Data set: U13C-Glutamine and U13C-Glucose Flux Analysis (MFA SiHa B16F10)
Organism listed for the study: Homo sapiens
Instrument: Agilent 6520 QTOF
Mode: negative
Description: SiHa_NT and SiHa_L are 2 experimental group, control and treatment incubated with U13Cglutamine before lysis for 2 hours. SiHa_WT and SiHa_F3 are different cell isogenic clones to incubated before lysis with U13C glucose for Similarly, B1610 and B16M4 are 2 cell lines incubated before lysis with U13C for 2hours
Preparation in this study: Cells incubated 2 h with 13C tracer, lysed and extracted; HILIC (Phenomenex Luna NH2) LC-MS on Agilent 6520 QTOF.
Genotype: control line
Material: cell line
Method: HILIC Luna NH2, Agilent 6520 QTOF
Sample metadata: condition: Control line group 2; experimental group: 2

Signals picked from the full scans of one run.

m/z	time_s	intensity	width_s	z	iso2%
413.285	243	1.1e3	18	-	-
733.531	244	1.5e3	25	-	-
284.166	244	1.4e3	32	-	-
245.096	244	1.4e3	10	-	-
732.521	244	1.0e3	9	-	-
353.149	245	2.9e3	29	-	-
343.164	245	2.1e3	38	-	-
567.213	245	1.7e3	27	-	-
566.216	245	1.3e3	16	-	-
152.038	245	1.2e3	7	-	-
1176.235	246	3.0e3	5	-	-
270.215	246	2.5e3	29	-	-
482.174	246	2.4e3	27	-	-
691.977	246	2.1e3	7	-	-
968.005	246	1.8e3	6	-	-
247.169	246	1.5e3	23	-	-
818.624	246	1.4e3	15	-	-
60.045	246	1.2e3	72	-	-
958.972	246	1.0e3	19	-	-
92.122	247	1.2e3	37	-	-
153.032	247	1.1e3	14	-	-
148.050	247	1.1e3	65	-	-
881.523	248	2.3e3	21	1	-
71.015	248	1.4e3	59	-	-
441.170	248	1.3e3	21	-	-
560.216	248	1.0e3	27	-	-
186.085	249	2.3e3	40	-	-
277.142	249	1.4e3	10	-	-
110.045	250	4.0e3	51	-	-
304.052	250	3.1e3	57	-	-
182.074	250	1.7e3	53	-	-
455.294	251	2.4e3	23	-	-
101.025	251	1.3e3	66	-	-
300.262	251	1.2e3	13	-	-
188.984	251	1.1e3	12	-	-
150.933	251	1.1e3	53	-	-
131.042	252	2.6e3	57	-	-
707.520	252	2.1e3	29	-	-
572.219	252	1.8e3	46	-	-
270.150	252	1.6e3	6	-	-
222.050	252	1.3e3	48	-	-
822.563	252	1.1e3	24	1	-
403.138	252	1.1e3	32	-	-
366.029	252	1.1e3	20	-	-
573.216	253	2.6e3	34	-	-
298.147	253	2.4e3	54	-	-
385.178	253	1.2e3	23	-	-
334.148	253	1.0e3	11	-	-
151.040	254	4.2e3	20	-	-
136.016	254	3.4e3	19	-	-
120.043	254	2.1e3	42	-	-
166.060	254	1.8e3	57	-	-
152.042	254	1.4e3	11	-	-
893.591	254	1.3e3	12	1	-
441.164	254	1.3e3	6	-	-
275.105	254	1.2e3	72	-	-
419.152	254	1.1e3	17	-	-
561.214	254	1.0e3	15	-	-
869.555	255	3.8e3	22	1	-
563.226	255	1.4e3	24	-	-
153.030	255	1.3e3	7	-	-
874.557	255	1.3e3	25	-	-
566.222	255	1.2e3	12	-	-
213.185	256	2.1e3	29	-	-
299.258	257	4.3e3	30	-	-
288.052	257	3.1e3	35	-	-
117.037	257	2.5e3	62	-	-
188.987	257	1.6e3	12	-	-
114.030	257	1.5e3	34	-	-
225.188	257	1.2e3	11	-	-
179.176	257	1.0e3	28	-	-
484.240	258	3.9e3	54	-	-
871.548	258	2.6e3	26	1	-
90.020	258	2.1e3	51	-	-
85.030	258	1.1e3	76	-	-
335.140	258	1.1e3	6	-	-
222.054	258	1.0e3	8	-	-
629.436	259	1.9e3	23	-	-
808.510	259	1.1e3	22	-	-
199.170	260	4.0e3	31	-	-
309.173	260	1.4e3	28	-	-
277.138	260	1.3e3	15	-	-
844.550	260	1.3e3	18	-	-
286.108	260	1.3e3	15	-	-
868.568	260	1.3e3	30	-	-
839.554	260	1.2e3	12	-	-
547.220	260	1.0e3	12	-	-
833.519	261	3.5e3	21	1	-
91.032	261	1.9e3	58	-	-
898.578	261	1.1e3	9	-	-
483.119	261	1.1e3	25	-	-
168.065	261	1.1e3	32	-	-
335.145	261	1.0e3	8	-	-
367.075	262	3.3e3	8	-	-
723.506	262	2.7e3	65	-	-
788.526	262	2.4e3	35	-	-
186.083	262	2.1e3	17	-	-
892.580	262	2.0e3	69	-	-
131.044	262	2.0e3	19	-	-
895.585	262	1.5e3	26	1	-
